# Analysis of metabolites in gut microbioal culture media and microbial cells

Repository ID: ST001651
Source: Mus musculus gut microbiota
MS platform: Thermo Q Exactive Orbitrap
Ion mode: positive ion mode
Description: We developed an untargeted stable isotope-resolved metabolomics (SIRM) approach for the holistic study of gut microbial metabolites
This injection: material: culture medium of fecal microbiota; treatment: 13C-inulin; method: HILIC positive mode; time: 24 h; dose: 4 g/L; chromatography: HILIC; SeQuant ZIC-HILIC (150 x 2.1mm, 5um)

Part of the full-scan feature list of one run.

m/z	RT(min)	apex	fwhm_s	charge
106.0687	8.23	2.2e6	20	-
303.1292	8.23	2.1e6	13	-
309.0669	8.23	2.1e6	11	-
253.1288	8.23	2.0e6	10	-
217.0638	8.23	1.9e6	11	-
129.1022	8.23	1.6e6	29	-
539.2922	8.23	1.5e6	21	-
271.1395	8.23	1.1e6	17	-
194.0481	8.23	1.0e6	11	-
636.2964	8.23	9.6e5	19	-
291.1003	8.23	8.7e5	19	-
251.0774	8.23	8.4e5	19	-
285.1283	8.25	6.7e6	17	-
179.1209	8.25	6.1e6	29	-
179.0474	8.25	4.0e6	24	-
112.0759	8.25	3.3e6	30	-
310.1139	8.25	2.7e6	10	-
251.1498	8.25	2.7e6	9	-
387.1866	8.25	2.3e6	11	-
185.0918	8.25	2.2e6	4	-
341.1557	8.25	2.0e6	11	-
267.1179	8.25	2.0e6	19	-
284.1251	8.25	1.9e6	14	-
134.0447	8.25	1.8e6	17	-
211.0711	8.25	1.6e6	14	-
417.1971	8.25	1.6e6	10	-
65.7668	8.25	1.5e6	10	-
496.2057	8.25	1.2e6	13	-
259.0918	8.25	1.2e6	14	-
172.0966	8.25	1.2e6	10	-
209.1032	8.25	1.1e6	10	-
176.0374	8.25	1.1e6	21	-
391.1815	8.25	1.0e6	27	-
257.1127	8.25	9.7e5	31	-
210.0756	8.25	9.6e5	11	-
145.0606	8.28	7.4e6	11	-
202.0981	8.28	7.0e6	11	-
182.0445	8.28	6.7e6	10	-
117.0660	8.28	4.6e6	14	-
204.1050	8.28	4.1e6	10	-
